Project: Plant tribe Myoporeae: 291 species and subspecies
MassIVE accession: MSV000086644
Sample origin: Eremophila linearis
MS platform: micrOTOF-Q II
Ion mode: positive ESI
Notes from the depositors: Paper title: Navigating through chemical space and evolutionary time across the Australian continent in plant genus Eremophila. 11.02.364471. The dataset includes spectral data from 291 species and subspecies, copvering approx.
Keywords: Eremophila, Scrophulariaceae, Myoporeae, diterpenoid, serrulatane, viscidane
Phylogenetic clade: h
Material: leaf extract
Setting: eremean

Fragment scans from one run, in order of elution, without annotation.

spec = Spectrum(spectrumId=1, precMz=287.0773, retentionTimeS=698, peakList=[(103.0539, 37), (131.0494, 108), (168.0051, 344), (169.0072, 27), (183.0294, 999), (184.0316, 68), (186.0180, 21)])

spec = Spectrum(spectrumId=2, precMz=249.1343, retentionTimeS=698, peakList=[(81.0704, 59), (83.0482, 999), (84.0533, 47), (105.0694, 117), (107.0841, 59), (123.0818, 98), (127.0689, 51), (129.0741, 54), (133.0656, 134), (147.0843, 47), (151.0697, 61), (165.0911, 60)])

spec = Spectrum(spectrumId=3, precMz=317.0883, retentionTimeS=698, peakList=[(69.0679, 98), (81.0699, 50), (109.0987, 96), (137.0588, 149), (143.0912, 77), (157.0662, 85), (157.1003, 66), (163.0750, 64), (171.0763, 114), (175.0697, 72), (177.0931, 200), (182.9907, 90), (183.1156, 81), (189.0891, 179), (191.1066, 118), (198.0148, 220), (199.1111, 79), (201.0925, 123), (203.1026, 56), (213.0394, 999), (214.0473, 62), (217.1224, 98), (219.0455, 55), (225.1262, 58), (229.1219, 48), (243.1383, 130), (244.1476, 49), (245.1574, 89)])

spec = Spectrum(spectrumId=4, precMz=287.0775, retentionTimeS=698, peakList=[(103.0553, 35), (131.0488, 118), (168.0055, 383), (169.0092, 25), (183.0290, 999), (184.0321, 76)])

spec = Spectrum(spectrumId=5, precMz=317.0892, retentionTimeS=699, peakList=[(83.0507, 38), (83.0858, 68), (95.0863, 49), (109.1051, 68), (137.0601, 40), (163.0482, 44), (163.0745, 42), (171.0802, 77), (175.0729, 58), (177.0911, 119), (182.9928, 71), (185.0911, 59), (189.0943, 81), (191.1091, 73), (197.0921, 38), (198.0143, 209), (201.0940, 41), (201.1270, 46), (213.0411, 999), (214.0473, 51), (216.0220, 42), (216.1061, 40), (217.1286, 67), (226.1226, 40), (229.1278, 43), (243.1405, 120), (245.1596, 43), (299.2075, 57)])

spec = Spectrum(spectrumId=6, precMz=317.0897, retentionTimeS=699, peakList=[(81.0734, 41), (83.0480, 91), (109.1007, 37), (131.0476, 37), (137.0561, 67), (157.0594, 48), (163.0861, 42), (171.0812, 52), (175.0715, 39), (177.0916, 109), (180.0049, 47), (182.9928, 52), (183.0311, 43), (187.0766, 65), (189.0926, 141), (191.1101, 65), (198.0168, 190), (201.0938, 75), (213.0389, 999), (213.1173, 53), (214.0431, 113), (215.1095, 39), (216.0242, 48), (217.1272, 45), (243.1374, 150), (245.1567, 67), (299.2046, 65), (317.0941, 49)])

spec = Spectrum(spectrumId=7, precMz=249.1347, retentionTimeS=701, peakList=[(83.0493, 999), (91.0545, 70), (95.0835, 63), (105.0690, 130), (109.0963, 34), (119.0843, 97), (121.0674, 47), (123.0842, 82), (133.0669, 101), (134.1055, 40), (143.0896, 34), (147.0807, 73), (151.0883, 42), (170.1079, 40)])

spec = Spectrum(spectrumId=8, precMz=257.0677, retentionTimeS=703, peakList=[(77.0395, 32), (79.0543, 29), (83.0066, 23), (103.0541, 179), (107.0532, 43), (107.0854, 24), (123.0420, 28), (131.0489, 398), (132.0513, 57), (147.1187, 20), (151.0382, 29), (151.0690, 23), (153.0179, 999), (154.0268, 98), (173.0638, 48)])

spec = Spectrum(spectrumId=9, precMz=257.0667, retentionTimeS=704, peakList=[(103.0563, 154), (104.0594, 24), (107.0498, 45), (131.0495, 502), (132.0532, 45), (151.0379, 42), (153.0186, 999), (154.0216, 55), (155.0271, 22), (173.0599, 37)])

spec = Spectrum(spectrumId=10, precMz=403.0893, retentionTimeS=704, peakList=[(167.0331, 87), (193.0472, 100), (213.0397, 294), (271.0727, 105), (275.0927, 117), (303.0849, 92), (311.1801, 49), (314.0460, 56), (331.0814, 75), (347.0741, 999), (348.0736, 297), (349.0869, 208)])

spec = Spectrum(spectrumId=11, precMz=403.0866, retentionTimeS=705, peakList=[(136.0800, 31), (167.0337, 43), (193.0548, 46), (213.0424, 191), (275.0763, 69), (303.0861, 115), (314.0560, 36), (332.0512, 34), (347.0769, 999), (348.0830, 177), (349.0969, 95)])

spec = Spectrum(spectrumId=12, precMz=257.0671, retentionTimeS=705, peakList=[(79.0556, 30), (91.0538, 29), (103.0552, 168), (107.0488, 47), (131.0496, 450), (132.0537, 50), (153.0188, 999), (154.0235, 67), (173.0601, 26)])

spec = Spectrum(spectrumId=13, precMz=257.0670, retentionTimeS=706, peakList=[(91.0529, 22), (103.0542, 158), (107.0498, 37), (131.0491, 415), (132.0531, 36), (153.0186, 999), (154.0218, 79), (173.0604, 31), (179.0354, 24)])

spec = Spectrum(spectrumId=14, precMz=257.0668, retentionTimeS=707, peakList=[(79.0524, 26), (91.0544, 26), (103.0541, 154), (107.0502, 44), (123.0451, 25), (131.0496, 466), (132.0528, 40), (151.0427, 25), (153.0187, 999), (154.0226, 68), (173.0602, 24)])

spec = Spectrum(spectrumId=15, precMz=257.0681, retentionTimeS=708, peakList=[(79.0538, 34), (91.0554, 32), (103.0543, 140), (107.0490, 46), (131.0495, 478), (132.0518, 53), (151.0389, 42), (153.0186, 999), (154.0206, 74), (173.0632, 35)])

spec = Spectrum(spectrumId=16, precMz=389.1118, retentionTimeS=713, peakList=[(71.0505, 78), (145.0607, 73), (160.1697, 61), (169.0132, 999), (170.0181, 91), (177.0635, 85), (183.0333, 94), (195.0342, 57), (197.0446, 115), (197.1253, 56), (198.0535, 73), (239.0501, 348), (317.0656, 688), (318.0684, 323), (319.0787, 790), (320.0838, 142), (321.0845, 53)])

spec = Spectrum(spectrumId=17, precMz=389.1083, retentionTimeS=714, peakList=[(71.0486, 69), (169.0124, 999), (170.0139, 151), (177.0506, 245), (183.0258, 76), (189.1230, 45), (190.2081, 55), (197.0397, 130), (239.0597, 233), (240.0567, 42), (277.0552, 48), (301.1004, 41), (317.0657, 540), (318.0693, 273), (319.0799, 565), (320.0847, 86)])

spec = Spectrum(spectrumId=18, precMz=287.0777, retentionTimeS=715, peakList=[(81.0682, 21), (103.0533, 64), (131.0505, 109), (132.0515, 21), (168.0041, 425), (169.0097, 44), (183.0290, 999), (184.0339, 91), (185.0381, 22), (270.0512, 290), (271.0586, 121), (272.0634, 32), (285.0732, 46)])

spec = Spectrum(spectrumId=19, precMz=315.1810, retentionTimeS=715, peakList=[(69.0700, 149), (109.1054, 101), (137.0561, 109), (157.0665, 302), (163.0829, 101), (171.0773, 145), (175.0764, 182), (177.0986, 165), (183.0946, 106), (185.0951, 89), (187.0717, 90), (189.0903, 334), (195.1236, 88), (199.1501, 111), (201.0920, 694), (207.1185, 99), (214.1085, 83), (215.1183, 152), (217.1232, 85), (225.1275, 176), (228.1200, 192), (229.1241, 136), (230.1380, 110), (231.1373, 87), (243.1382, 999), (244.1518, 142), (281.2015, 93), (297.2218, 93)])

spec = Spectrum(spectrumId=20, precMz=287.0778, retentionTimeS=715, peakList=[(103.0543, 63), (131.0492, 155), (140.0104, 21), (168.0048, 390), (169.0110, 29), (183.0290, 999), (184.0303, 88), (270.0548, 111), (271.0547, 33), (272.0616, 23), (285.0821, 40)])

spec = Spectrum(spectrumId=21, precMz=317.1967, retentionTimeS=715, peakList=[(69.0681, 183), (81.0701, 119), (83.0893, 96), (137.0574, 127), (143.0837, 168), (157.0649, 181), (157.1035, 88), (171.0874, 112), (175.0744, 211), (176.0811, 104), (177.0923, 161), (187.0836, 87), (188.0798, 122), (189.0897, 388), (191.1190, 78), (201.0895, 865), (214.0951, 165), (215.1107, 118), (215.1408, 151), (217.1226, 126), (218.1347, 85), (225.1289, 241), (228.1189, 273), (229.1224, 192), (230.1254, 128), (243.1376, 999), (244.1448, 251), (299.1923, 81)])

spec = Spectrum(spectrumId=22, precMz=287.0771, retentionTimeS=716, peakList=[(103.0530, 43), (131.0494, 125), (168.0062, 378), (169.0101, 20), (183.0293, 999), (184.0331, 68), (270.0530, 61), (271.0561, 24)])

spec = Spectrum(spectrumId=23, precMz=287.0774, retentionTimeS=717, peakList=[(103.0537, 31), (131.0492, 115), (168.0056, 384), (169.0078, 31), (183.0291, 999), (184.0336, 74), (270.0519, 31)])

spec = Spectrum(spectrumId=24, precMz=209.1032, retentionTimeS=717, peakList=[(65.0419, 55), (91.0545, 106), (92.0590, 40), (93.0359, 231), (103.0519, 75), (105.0673, 37), (110.0382, 69), (115.0532, 29), (116.0597, 45), (119.0495, 112), (123.0839, 48), (125.0616, 160), (131.0510, 119), (133.0244, 34), (133.0627, 51), (134.0727, 33), (138.0272, 28), (147.0431, 77), (151.0777, 179), (153.0544, 999), (154.0583, 108), (161.0644, 30), (163.0697, 44), (164.0806, 35), (168.0777, 526), (169.0815, 34), (179.0710, 97), (194.0948, 74)])

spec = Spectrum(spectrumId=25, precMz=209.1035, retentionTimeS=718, peakList=[(79.0537, 22), (91.0554, 72), (93.0339, 156), (103.0559, 30), (105.0706, 35), (107.0523, 27), (108.0168, 23), (110.0361, 66), (111.0449, 27), (119.0490, 83), (125.0599, 180), (131.0473, 118), (133.0672, 27), (135.0860, 23), (136.0532, 32), (137.0589, 32), (147.0435, 133), (151.0760, 104), (152.0414, 27), (153.0543, 999), (154.0567, 82), (161.0588, 27), (163.0755, 44), (165.0548, 28), (167.0714, 25), (168.0790, 292), (179.0705, 135), (194.0978, 75)])

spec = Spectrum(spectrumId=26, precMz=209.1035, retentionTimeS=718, peakList=[(65.0383, 88), (91.0538, 71), (93.0344, 259), (103.0533, 37), (105.0683, 43), (108.0263, 20), (110.0358, 125), (115.0535, 23), (116.0610, 43), (119.0498, 172), (123.0807, 32), (125.0607, 204), (126.0606, 37), (131.0470, 86), (133.0662, 82), (134.0722, 57), (136.0541, 22), (147.0450, 95), (151.0750, 137), (153.0552, 999), (154.0591, 75), (161.0621, 33), (162.0691, 21), (163.0774, 54), (168.0791, 405), (169.0821, 53), (179.0690, 136), (194.0944, 105)])

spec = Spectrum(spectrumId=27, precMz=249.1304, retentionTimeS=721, peakList=[(79.0533, 122), (81.0720, 94), (83.0492, 999), (84.0516, 91), (93.0714, 68), (95.0852, 113), (105.0707, 323), (111.0394, 61), (119.0830, 186), (123.0824, 174), (125.0528, 56), (131.0831, 66), (133.0644, 381), (137.0856, 76), (137.1254, 61), (147.0777, 74), (149.0970, 69), (151.0777, 129), (163.0779, 59), (165.0927, 197), (168.0872, 55), (175.1482, 107), (185.1367, 56), (193.0899, 79), (194.0983, 101)])

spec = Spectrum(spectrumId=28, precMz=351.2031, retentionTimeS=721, peakList=[(67.0571, 73), (69.0683, 132), (83.0880, 89), (95.0847, 79), (109.1043, 81), (137.0623, 107), (159.0962, 99), (171.0792, 120), (173.1020, 83), (177.0915, 999), (178.0965, 121), (183.1171, 92), (185.0927, 84), (187.0790, 83), (189.0940, 244), (190.0907, 78), (191.1115, 142), (201.0947, 136), (202.0914, 80), (207.1011, 77), (218.1280, 104), (225.1202, 94), (228.1143, 130), (229.1292, 88), (231.1375, 95), (243.1356, 396), (244.1361, 75), (299.2003, 118)])

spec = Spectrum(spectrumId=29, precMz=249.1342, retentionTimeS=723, peakList=[(81.0666, 81), (82.0332, 41), (83.0486, 999), (91.0615, 52), (93.0744, 71), (95.0868, 104), (105.0703, 201), (107.0860, 85), (119.0852, 117), (123.0817, 141), (131.0860, 61), (133.0639, 227), (134.0805, 47), (135.0713, 44), (135.0979, 41), (137.0907, 81), (147.0824, 103), (149.1000, 77), (151.0774, 177), (159.1199, 43), (165.0859, 118), (194.0902, 111)])

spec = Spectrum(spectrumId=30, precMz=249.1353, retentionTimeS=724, peakList=[(67.0507, 63), (79.0561, 67), (81.0723, 132), (83.0491, 999), (84.0535, 56), (91.0551, 62), (93.0684, 97), (95.0826, 169), (105.0722, 430), (107.0845, 67), (111.0448, 43), (119.0850, 166), (121.0584, 102), (121.0977, 130), (123.0757, 66), (131.0882, 61), (133.0668, 307), (135.0799, 41), (137.0941, 59), (147.0794, 70), (149.1001, 58), (151.0773, 103), (161.0966, 41), (165.0912, 86), (166.0960, 58), (194.0655, 45), (194.0927, 41), (194.1223, 56)])

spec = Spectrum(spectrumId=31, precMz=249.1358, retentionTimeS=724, peakList=[(79.0568, 43), (81.0674, 85), (83.0488, 999), (84.0497, 128), (85.0675, 39), (93.0722, 70), (95.0849, 117), (97.0641, 47), (99.0790, 43), (105.0697, 214), (111.0417, 60), (119.0817, 146), (123.0428, 34), (123.0810, 63), (125.0930, 49), (131.0854, 35), (133.0646, 202), (134.0778, 57), (137.0935, 39), (147.0818, 94), (149.0923, 66), (151.0766, 138), (152.0467, 37), (163.0388, 45), (165.0821, 37), (175.1448, 47)])

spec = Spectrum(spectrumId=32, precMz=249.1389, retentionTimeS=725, peakList=[(69.0751, 34), (79.0535, 34), (81.0708, 101), (83.0490, 999), (84.0520, 64), (91.0549, 34), (93.0672, 47), (95.0833, 110), (99.0805, 33), (105.0714, 130), (106.0805, 50), (107.0907, 56), (111.0460, 67), (112.0501, 56), (119.0861, 96), (121.1136, 43), (123.0821, 55), (131.0863, 34), (133.0649, 233), (134.0671, 65), (135.0422, 38), (137.0968, 63), (147.0791, 112), (149.0962, 33), (151.0772, 77), (163.0378, 100), (165.0935, 56), (175.1535, 34)])

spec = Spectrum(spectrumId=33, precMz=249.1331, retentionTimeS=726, peakList=[(67.0544, 65), (79.0568, 65), (81.0692, 81), (83.0502, 999), (84.0566, 49), (85.0601, 48), (91.0515, 55), (93.0703, 138), (95.0867, 86), (105.0699, 269), (107.0874, 55), (111.0443, 89), (119.0872, 179), (123.0818, 109), (133.0633, 248), (135.0817, 114), (137.0924, 54), (145.0307, 45), (147.0788, 181), (147.1185, 67), (151.0777, 199), (160.1635, 56), (163.0458, 185), (165.1023, 65), (165.1466, 47), (166.0946, 54), (170.1116, 47), (193.0843, 52)])

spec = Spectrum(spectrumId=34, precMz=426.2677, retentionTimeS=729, peakList=[(99.0516, 62), (109.1031, 52), (157.0625, 57), (159.0924, 55), (177.0920, 999), (178.1039, 50), (205.1154, 56), (205.1457, 50), (217.1145, 61), (219.1382, 107), (229.1267, 107), (231.1309, 107), (243.1423, 57), (299.2058, 57), (317.2037, 224)])

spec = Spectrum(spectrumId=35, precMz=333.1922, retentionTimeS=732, peakList=[(67.0546, 120), (69.0709, 126), (81.0683, 106), (93.0725, 91), (107.0877, 95), (109.0998, 253), (123.1162, 178), (157.0655, 174), (163.0730, 181), (175.0771, 209), (177.0972, 210), (187.0745, 116), (189.0907, 153), (191.0649, 138), (191.1038, 100), (201.0898, 186), (211.1119, 137), (215.1070, 93), (227.1053, 169), (229.1212, 139), (241.1207, 156), (242.1286, 105), (255.1368, 197), (257.1529, 300), (282.1635, 103), (297.1852, 999), (298.1848, 265), (315.1978, 182)])

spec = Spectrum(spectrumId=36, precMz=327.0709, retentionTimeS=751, peakList=[(98.9808, 37), (109.1007, 48), (147.0536, 51), (257.1120, 41), (271.0606, 999), (272.0611, 169), (273.0689, 70), (311.1713, 45)])

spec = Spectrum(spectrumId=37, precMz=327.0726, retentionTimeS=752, peakList=[(163.0414, 55), (169.0140, 47), (257.1310, 55), (258.1292, 62), (259.1696, 74), (265.1532, 86), (269.1499, 45), (271.0602, 999), (272.0631, 189), (272.1390, 41), (273.0735, 149), (283.1660, 75)])

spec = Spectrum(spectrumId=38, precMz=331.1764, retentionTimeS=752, peakList=[(69.0697, 238), (83.0844, 207), (109.1011, 999), (147.0457, 297), (183.1139, 138), (211.1108, 177), (215.1158, 158), (217.0856, 135), (223.1059, 148), (225.1337, 203), (227.1051, 245), (229.1215, 313), (231.0986, 143), (241.1242, 255), (243.1362, 269), (245.1140, 210), (247.0987, 329), (249.1149, 136), (257.1210, 147), (259.1367, 120), (261.1347, 158), (263.1303, 212), (264.1290, 128), (275.1246, 277), (285.1866, 164), (297.1844, 286), (313.1759, 197), (315.1974, 319)])

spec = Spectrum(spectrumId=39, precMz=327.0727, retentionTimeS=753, peakList=[(98.9847, 87), (131.0564, 63), (265.1544, 51), (270.7455, 56), (271.0605, 999), (272.0609, 217), (273.0678, 153)])

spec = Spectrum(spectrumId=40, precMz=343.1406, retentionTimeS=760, peakList=[(69.0710, 367), (83.0854, 300), (95.0856, 915), (96.0875, 130), (171.0786, 214), (173.0606, 256), (185.0960, 309), (187.0737, 236), (195.0795, 219), (199.0778, 424), (201.0556, 345), (209.0978, 234), (213.0924, 840), (215.0705, 895), (223.0741, 166), (227.0724, 310), (231.0655, 131), (233.1326, 129), (241.0875, 473), (243.0707, 264), (251.1433, 945), (252.1434, 174), (255.0959, 128), (279.1400, 450), (297.1510, 720), (307.1322, 154), (325.1425, 999), (326.1422, 138)])

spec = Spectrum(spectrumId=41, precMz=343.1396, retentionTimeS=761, peakList=[(69.0704, 339), (83.0854, 252), (95.0853, 999), (171.0849, 147), (173.0603, 216), (185.0971, 217), (187.0738, 327), (195.0810, 286), (199.0748, 281), (201.0554, 295), (209.0967, 190), (213.0548, 209), (213.0911, 742), (215.0707, 850), (227.0710, 324), (227.0995, 266), (229.0822, 141), (241.0854, 498), (243.0657, 277), (251.1419, 882), (252.1454, 201), (269.1547, 154), (279.1381, 412), (280.1384, 169), (297.1469, 544), (307.1328, 135), (325.1432, 771), (326.1474, 181)])

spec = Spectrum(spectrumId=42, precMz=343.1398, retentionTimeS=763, peakList=[(69.0701, 292), (83.0861, 168), (95.0855, 999), (173.0614, 164), (185.0978, 219), (187.0760, 216), (195.0799, 295), (199.0756, 295), (201.0563, 282), (203.0707, 124), (209.0956, 154), (213.0896, 673), (214.0952, 148), (215.0704, 782), (216.0732, 131), (227.0704, 266), (227.1011, 183), (229.0844, 124), (241.0843, 421), (243.0639, 278), (251.1435, 739), (252.1462, 148), (269.1501, 155), (279.1367, 398), (297.1485, 466), (298.1496, 132), (325.1429, 778), (326.1501, 156)])

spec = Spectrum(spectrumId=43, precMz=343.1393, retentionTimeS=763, peakList=[(69.0696, 460), (83.0864, 231), (95.0865, 978), (171.0794, 147), (173.0608, 210), (185.0963, 211), (187.0758, 288), (195.0837, 220), (199.0757, 434), (201.0541, 376), (203.0699, 158), (209.0962, 172), (213.0888, 999), (214.0946, 154), (215.0706, 903), (227.0723, 347), (227.1032, 232), (229.0826, 171), (241.0847, 667), (243.0657, 349), (251.1429, 963), (252.1453, 206), (269.1550, 147), (279.1372, 488), (280.1405, 167), (297.1494, 694), (325.1427, 995), (326.1462, 158)])

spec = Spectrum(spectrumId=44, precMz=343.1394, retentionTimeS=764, peakList=[(69.0704, 273), (83.0855, 197), (95.0857, 999), (171.0815, 115), (173.0603, 241), (185.0948, 182), (187.0766, 251), (195.0818, 218), (199.0752, 345), (201.0549, 229), (209.0952, 140), (213.0904, 604), (215.0703, 822), (216.0721, 114), (223.0768, 128), (227.0704, 297), (229.0830, 111), (241.0834, 439), (243.0642, 278), (251.1425, 779), (252.1496, 112), (269.1508, 164), (279.1373, 375), (297.1492, 602), (298.1499, 127), (307.1303, 125), (325.1433, 693), (326.1465, 238)])

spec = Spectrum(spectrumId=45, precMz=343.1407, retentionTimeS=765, peakList=[(69.0697, 252), (83.0868, 189), (95.0855, 999), (96.0871, 108), (171.0822, 110), (173.0615, 163), (185.0981, 155), (187.0755, 155), (195.0822, 309), (199.0747, 320), (201.0572, 305), (209.0960, 185), (213.0905, 668), (215.0700, 758), (216.0731, 128), (223.0822, 126), (227.0737, 284), (229.0832, 156), (241.0871, 283), (242.0875, 95), (243.0683, 191), (251.1449, 702), (252.1490, 153), (279.1373, 419), (280.1423, 101), (297.1478, 449), (325.1435, 758), (326.1488, 165)])

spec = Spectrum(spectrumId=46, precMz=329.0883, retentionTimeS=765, peakList=[(67.0551, 23), (69.0699, 28), (83.0914, 22), (109.1035, 36), (131.0482, 144), (135.1127, 42), (169.0147, 348), (170.0151, 39), (171.0434, 25), (173.0526, 20), (189.0915, 23), (189.1215, 21), (199.1408, 21), (215.1088, 21), (229.1258, 41), (257.1103, 21), (261.1050, 27), (273.0742, 999), (274.0781, 179), (285.1849, 28), (313.1818, 28)])

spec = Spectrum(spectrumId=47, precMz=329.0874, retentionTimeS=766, peakList=[(83.0844, 35), (109.1015, 64), (131.0489, 120), (157.0630, 22), (169.0140, 316), (170.0195, 33), (231.0603, 21), (273.0764, 999), (274.0793, 212), (275.0762, 40)])

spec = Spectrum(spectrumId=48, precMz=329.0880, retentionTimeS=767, peakList=[(109.1014, 22), (131.0497, 89), (169.0141, 255), (170.0165, 23), (273.0761, 999), (274.0783, 163), (275.0791, 25)])

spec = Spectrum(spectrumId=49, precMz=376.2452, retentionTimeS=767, peakList=[(81.0657, 158), (209.1275, 406), (275.1800, 210), (275.2496, 148), (292.1977, 794), (293.1844, 406), (302.1842, 999), (303.1870, 124), (358.2672, 255), (359.2915, 136)])

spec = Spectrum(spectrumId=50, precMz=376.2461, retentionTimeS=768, peakList=[(147.0561, 127), (209.1291, 509), (210.1073, 155), (218.1286, 101), (275.1797, 137), (275.2461, 105), (276.1848, 121), (292.1993, 726), (293.1891, 730), (302.1885, 999), (303.1859, 177), (305.0603, 109), (358.2566, 157), (359.2495, 123)])

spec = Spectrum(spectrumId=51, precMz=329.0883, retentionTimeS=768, peakList=[(109.1013, 27), (131.0498, 132), (132.0548, 21), (169.0143, 234), (170.0183, 21), (173.0595, 27), (203.0716, 21), (227.0918, 23), (231.0622, 39), (243.0699, 23), (273.0749, 999), (274.0776, 204), (275.0839, 31)])
